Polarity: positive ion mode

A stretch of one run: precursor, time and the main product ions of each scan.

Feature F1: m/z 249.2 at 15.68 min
peaks <- data.frame(MZ = c(100.8, 114.7, 133.0, 172.8, 178.6, 201.6, 220.1, 222.9, 230.8, 249.2),
  y = c(9, 22, 7, 100, 6, 7, 8, 15, 9, 13))

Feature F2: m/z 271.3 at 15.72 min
peaks <- data.frame(MZ = c(130.5, 185.5, 201.2, 207.4, 224.9, 249.2, 251.7, 253.0, 267.9, 271.1),
  y = c(4, 3, 11, 9, 7, 4, 3, 6, 3, 100))

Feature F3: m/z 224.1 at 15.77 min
peaks <- data.frame(MZ = c(109.0, 146.9, 161.0, 164.8, 168.0, 176.9, 189.1, 206.1, 207.0, 224.1),
  y = c(5, 7, 18, 26, 16, 7, 34, 18, 100, 12))

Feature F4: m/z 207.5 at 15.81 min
peaks <- data.frame(MZ = c(105.0, 106.0, 121.2, 122.0, 123.0, 149.0, 161.4, 162.9, 184.6, 189.1),
  y = c(5, 4, 6, 64, 100, 9, 4, 8, 10, 8))

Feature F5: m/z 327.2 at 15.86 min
peaks <- data.frame(MZ = c(132.5, 280.0, 291.0, 294.4, 307.9, 309.0, 310.1, 315.2, 320.9, 327.4),
  y = c(21, 17, 21, 17, 60, 80, 23, 26, 25, 100))

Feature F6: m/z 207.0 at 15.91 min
peaks <- data.frame(MZ = c(105.1, 122.0, 122.9, 145.9, 162.7, 194.3, 207.0),
  y = c(11, 100, 10, 5, 3, 1, 1))

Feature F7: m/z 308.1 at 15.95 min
peaks <- data.frame(MZ = c(165.1, 248.3, 252.0, 262.9, 273.0, 284.1, 288.9, 290.1, 291.0, 308.3),
  y = c(3, 3, 3, 5, 13, 3, 6, 11, 100, 6))

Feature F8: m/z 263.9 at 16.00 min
peaks <- data.frame(MZ = c(137.0, 152.1, 192.4, 218.6, 234.7, 246.0, 247.1, 257.9, 259.0, 264.0),
  y = c(17, 100, 3, 3, 4, 4, 10, 3, 4, 22))

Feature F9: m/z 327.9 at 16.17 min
peaks <- data.frame(MZ = c(169.7, 202.6, 268.3, 283.1, 292.2, 294.1, 309.3, 310.3, 311.3, 321.2),
  y = c(11, 7, 6, 9, 6, 100, 9, 14, 13, 7))

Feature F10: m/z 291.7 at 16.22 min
peaks <- data.frame(MZ = c(88.9, 150.9, 180.1, 239.1, 255.8, 257.2, 260.4, 274.3, 275.2, 291.3),
  y = c(13, 100, 17, 16, 15, 25, 13, 48, 83, 21))

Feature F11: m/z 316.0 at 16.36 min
peaks <- data.frame(MZ = c(170.2, 186.9, 279.3, 280.1, 297.1, 298.1, 316.2),
  y = c(2, 2, 4, 32, 12, 100, 2))

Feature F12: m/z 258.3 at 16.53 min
peaks <- data.frame(MZ = c(97.0, 118.9, 225.1, 230.4, 240.2, 241.0, 248.3, 252.7, 256.5, 258.2),
  y = c(6, 2, 8, 5, 71, 18, 5, 4, 4, 100))

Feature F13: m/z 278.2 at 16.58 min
peaks <- data.frame(MZ = c(151.2, 165.2, 166.1, 167.4, 217.2, 243.2, 260.1, 261.1, 263.0, 278.1),
  y = c(4, 2, 100, 3, 1, 3, 2, 5, 1, 38))

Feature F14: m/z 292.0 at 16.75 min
peaks <- data.frame(MZ = c(151.0, 152.9, 156.0, 162.4, 163.1, 170.0, 180.1, 257.0, 274.1, 275.0),
  y = c(8, 4, 6, 3, 15, 21, 8, 12, 19, 100))

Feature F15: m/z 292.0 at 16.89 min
peaks <- data.frame(MZ = c(149.0, 151.0, 156.0, 162.9, 165.8, 169.9, 257.1, 274.2, 275.1, 292.3),
  y = c(5, 12, 11, 5, 11, 10, 11, 16, 100, 7))

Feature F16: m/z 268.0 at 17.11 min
peaks <- data.frame(MZ = c(98.9, 134.9, 153.1, 169.9, 205.0, 215.0, 233.0, 250.2, 251.0, 268.0),
  y = c(5, 5, 5, 6, 5, 10, 19, 10, 100, 5))

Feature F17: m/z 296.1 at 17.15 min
peaks <- data.frame(MZ = c(124.9, 169.2, 170.1, 210.0, 232.8, 260.1, 261.1, 278.0, 279.0, 296.4),
  y = c(3, 3, 4, 4, 4, 4, 22, 24, 100, 3))

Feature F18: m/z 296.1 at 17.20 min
peaks <- data.frame(MZ = c(135.1, 169.1, 170.0, 195.1, 233.1, 243.2, 261.1, 276.9, 278.1, 279.1),
  y = c(7, 2, 3, 2, 8, 8, 21, 3, 26, 100))

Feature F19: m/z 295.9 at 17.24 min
peaks <- data.frame(MZ = c(134.9, 170.0, 195.9, 223.3, 233.0, 243.0, 261.1, 277.3, 278.2, 279.1),
  y = c(5, 10, 3, 5, 4, 16, 23, 7, 34, 100))

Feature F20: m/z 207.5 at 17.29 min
peaks <- data.frame(MZ = c(106.1, 122.0, 123.0, 147.0, 149.0, 163.6, 190.2, 191.5, 194.6, 207.1),
  y = c(14, 44, 100, 6, 4, 4, 3, 3, 3, 12))

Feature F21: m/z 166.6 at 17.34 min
peaks <- data.frame(MZ = c(122.1, 124.8, 125.8, 143.0, 143.7, 149.1, 151.1, 160.6, 161.7, 166.8),
  y = c(5, 3, 100, 8, 31, 3, 10, 3, 2, 42))

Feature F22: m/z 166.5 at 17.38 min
peaks <- data.frame(MZ = c(70.8, 120.2, 125.7, 140.0, 142.7, 143.6, 148.1, 149.0, 151.1, 166.6),
  y = c(2, 2, 100, 2, 10, 24, 2, 4, 12, 96))

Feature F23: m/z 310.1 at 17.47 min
peaks <- data.frame(MZ = c(169.4, 170.0, 179.6, 257.0, 274.0, 275.1, 291.1, 292.0, 293.1, 310.2),
  y = c(2, 5, 2, 2, 6, 11, 2, 100, 22, 2))

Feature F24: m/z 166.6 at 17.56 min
peaks <- data.frame(MZ = c(125.7, 143.0, 143.7, 148.1, 148.9, 151.0, 152.2, 161.6, 164.4, 166.6),
  y = c(100, 13, 35, 3, 2, 6, 4, 3, 3, 84))

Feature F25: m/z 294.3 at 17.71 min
peaks <- data.frame(MZ = c(130.9, 133.0, 149.2, 152.9, 195.1, 248.3, 259.2, 275.2, 276.1, 277.0),
  y = c(7, 9, 7, 5, 5, 5, 8, 29, 55, 100))

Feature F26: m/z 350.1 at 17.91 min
peaks <- data.frame(MZ = c(150.9, 164.0, 178.9, 189.0, 191.9, 200.3, 204.8, 206.8, 223.0, 332.3),
  y = c(27, 33, 43, 63, 34, 29, 44, 43, 26, 100))

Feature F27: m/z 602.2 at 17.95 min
peaks <- data.frame(MZ = c(264.9, 308.8, 337.0, 346.3, 452.9, 459.1, 565.6, 584.1, 585.2, 602.4),
  y = c(6, 5, 3, 5, 5, 6, 12, 9, 100, 16))

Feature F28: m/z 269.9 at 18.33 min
peaks <- data.frame(MZ = c(142.8, 150.8, 170.5, 217.2, 235.1, 251.3, 252.0, 252.9, 266.7, 269.6),
  y = c(13, 17, 6, 26, 100, 13, 78, 74, 8, 6))

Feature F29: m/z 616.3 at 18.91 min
peaks <- data.frame(MZ = c(264.7, 272.8, 324.4, 459.3, 501.3, 511.7, 519.1, 597.5, 598.1, 599.2),
  y = c(11, 2, 2, 29, 1, 4, 5, 19, 2, 100))

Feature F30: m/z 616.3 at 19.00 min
peaks <- data.frame(MZ = c(459.1, 571.3, 599.1),
  y = c(13, 10, 100))

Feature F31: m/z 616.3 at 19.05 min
peaks <- data.frame(MZ = c(527.7, 575.6, 598.3, 599.1),
  y = c(7, 7, 39, 100))

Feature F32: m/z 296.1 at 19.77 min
peaks <- data.frame(MZ = c(121.0, 140.3, 141.0, 156.1, 169.9, 195.2, 243.1, 261.1, 278.0, 279.0),
  y = c(5, 2, 5, 4, 3, 2, 5, 14, 11, 100))

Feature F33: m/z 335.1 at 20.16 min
peaks <- data.frame(MZ = c(132.9, 140.7, 150.9, 177.0, 195.0, 225.7, 227.5, 228.9, 259.4, 272.7),
  y = c(15, 4, 3, 10, 100, 7, 3, 11, 3, 3))

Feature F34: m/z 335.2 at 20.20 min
peaks <- data.frame(MZ = c(132.8, 140.6, 151.1, 176.9, 195.0, 225.9, 228.8, 273.0, 291.0, 295.9),
  y = c(21, 5, 2, 11, 100, 3, 6, 4, 7, 2))

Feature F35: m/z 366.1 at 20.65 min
peaks <- data.frame(MZ = c(214.7, 238.5, 265.0, 320.3, 329.1, 340.9, 349.4, 352.2, 358.8, 360.3),
  y = c(97, 40, 41, 52, 54, 68, 90, 100, 83, 66))

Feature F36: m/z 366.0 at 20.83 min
peaks <- data.frame(MZ = c(126.8, 165.0, 171.1, 215.2, 226.2, 238.9, 266.6, 291.2, 346.7, 366.2),
  y = c(27, 26, 43, 82, 94, 45, 54, 85, 52, 100))

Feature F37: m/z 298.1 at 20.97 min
peaks <- data.frame(MZ = c(152.9, 193.7, 196.9, 210.9, 245.1, 263.1, 279.2, 280.1, 281.1, 298.4),
  y = c(5, 5, 6, 6, 18, 65, 5, 100, 54, 19))

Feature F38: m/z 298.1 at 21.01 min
peaks <- data.frame(MZ = c(171.0, 184.8, 221.1, 224.0, 224.9, 245.2, 263.1, 280.1, 281.1, 298.1),
  y = c(7, 9, 5, 5, 6, 19, 49, 100, 22, 12))

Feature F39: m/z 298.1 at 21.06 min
peaks <- data.frame(MZ = c(168.8, 172.1, 197.0, 244.2, 245.2, 262.2, 263.1, 280.1, 281.1, 298.4),
  y = c(6, 6, 11, 6, 18, 7, 65, 100, 49, 28))

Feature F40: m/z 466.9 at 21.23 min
peaks <- data.frame(MZ = c(176.7, 228.7, 294.6, 303.1, 327.1, 337.2, 353.9, 431.4, 448.9, 464.7),
  y = c(41, 43, 29, 30, 90, 100, 24, 40, 77, 31))

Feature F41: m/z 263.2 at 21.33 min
peaks <- data.frame(MZ = c(122.5, 133.0, 136.9, 149.1, 151.0, 152.1, 161.1, 163.0, 164.9, 245.1),
  y = c(8, 10, 9, 6, 6, 6, 12, 7, 8, 100))

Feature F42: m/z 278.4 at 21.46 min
peaks <- data.frame(MZ = c(151.1, 166.1, 167.0, 178.2, 206.6, 260.9, 278.1),
  y = c(4, 100, 8, 1, 3, 2, 39))

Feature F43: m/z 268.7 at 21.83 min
peaks <- data.frame(MZ = c(112.9, 113.7, 167.0, 213.3, 215.1, 240.5, 249.7, 250.9, 251.8, 268.6),
  y = c(13, 10, 10, 7, 17, 12, 8, 49, 13, 100))

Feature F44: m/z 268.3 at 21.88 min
peaks <- data.frame(MZ = c(150.7, 152.8, 172.1, 210.7, 223.0, 232.9, 250.0, 251.1, 262.6, 268.2),
  y = c(23, 51, 28, 34, 27, 71, 48, 100, 33, 72))

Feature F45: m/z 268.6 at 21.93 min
peaks <- data.frame(MZ = c(108.9, 205.0, 212.2, 215.0, 219.3, 226.0, 233.3, 251.0, 262.6, 268.5),
  y = c(11, 6, 5, 7, 8, 3, 26, 100, 11, 10))

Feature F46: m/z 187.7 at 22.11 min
peaks <- data.frame(MZ = c(125.0, 142.0, 142.9, 149.2, 152.1, 153.0, 160.1, 169.9, 170.9, 187.6),
  y = c(11, 35, 5, 6, 7, 19, 23, 71, 100, 17))

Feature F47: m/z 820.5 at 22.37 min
peaks <- data.frame(MZ = c(265.1, 301.0, 353.0, 424.6, 522.5, 565.1, 715.3, 784.5, 803.3, 820.4),
  y = c(5, 7, 6, 6, 7, 9, 7, 6, 100, 16))

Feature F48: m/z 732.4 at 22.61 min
peaks <- data.frame(MZ = c(352.9, 451.0, 500.9, 591.5, 620.5, 671.7, 704.4, 715.3, 730.8, 732.6),
  y = c(12, 7, 16, 17, 6, 6, 5, 100, 18, 39))

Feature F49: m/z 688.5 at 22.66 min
peaks <- data.frame(MZ = c(390.4, 425.6, 545.2, 627.1, 630.3, 641.5, 657.0, 664.4, 671.3, 688.2),
  y = c(31, 10, 14, 10, 7, 24, 8, 18, 100, 18))

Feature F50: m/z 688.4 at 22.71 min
peaks <- data.frame(MZ = c(362.1, 503.2, 522.2, 627.3, 630.0, 641.3, 659.2, 669.2, 671.2, 688.5),
  y = c(11, 15, 7, 15, 8, 13, 8, 11, 100, 8))

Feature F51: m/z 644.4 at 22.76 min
peaks <- data.frame(MZ = c(264.8, 301.0, 344.4, 361.6, 415.2, 521.0, 539.2, 544.1, 627.2, 644.4),
  y = c(10, 8, 2, 3, 4, 4, 2, 2, 100, 40))

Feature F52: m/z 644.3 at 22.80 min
peaks <- data.frame(MZ = c(204.0, 264.9, 301.0, 370.2, 459.0, 477.0, 583.2, 626.5, 627.3, 644.5),
  y = c(3, 7, 15, 4, 5, 4, 5, 6, 100, 29))

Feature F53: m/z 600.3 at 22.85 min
peaks <- data.frame(MZ = c(176.9, 256.7, 300.9, 309.0, 338.1, 353.2, 415.1, 539.3, 583.1, 600.4),
  y = c(11, 2, 4, 2, 5, 4, 5, 2, 100, 35))

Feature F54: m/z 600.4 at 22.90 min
peaks <- data.frame(MZ = c(212.7, 349.7, 391.7, 539.1, 564.8, 581.9, 583.3, 600.7),
  y = c(10, 16, 1, 7, 5, 13, 100, 3))

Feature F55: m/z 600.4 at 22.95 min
peaks <- data.frame(MZ = c(300.8, 308.7, 362.7, 414.3, 456.0, 581.1, 583.2),
  y = c(36, 10, 58, 9, 58, 23, 100))

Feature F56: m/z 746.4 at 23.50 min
peaks <- data.frame(MZ = c(239.9, 265.1, 377.1, 499.5, 547.1, 581.7, 701.4, 728.5, 729.4, 746.6),
  y = c(9, 6, 7, 7, 100, 12, 12, 16, 16, 63))

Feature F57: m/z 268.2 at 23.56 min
peaks <- data.frame(MZ = c(128.0, 135.0, 137.1, 149.0, 163.1, 177.0, 184.0, 233.1, 250.4, 251.1),
  y = c(7, 10, 8, 7, 7, 6, 8, 80, 9, 100))

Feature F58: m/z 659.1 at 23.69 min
peaks <- data.frame(MZ = c(264.5, 285.0, 365.7, 370.8, 459.0, 545.1, 568.4, 601.4, 639.1, 641.0),
  y = c(10, 17, 9, 8, 100, 18, 13, 18, 16, 21))

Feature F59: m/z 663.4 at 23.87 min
peaks <- data.frame(MZ = c(363.1, 364.4, 366.2, 407.3, 451.3, 546.1, 663.5),
  y = c(5, 4, 2, 2, 1, 6, 100))

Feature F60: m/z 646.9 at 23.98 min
peaks <- data.frame(MZ = c(277.9, 320.3, 332.5, 333.2, 337.9, 492.2, 518.1, 615.0, 628.4, 629.6),
  y = c(34, 40, 29, 47, 100, 53, 44, 39, 35, 40))
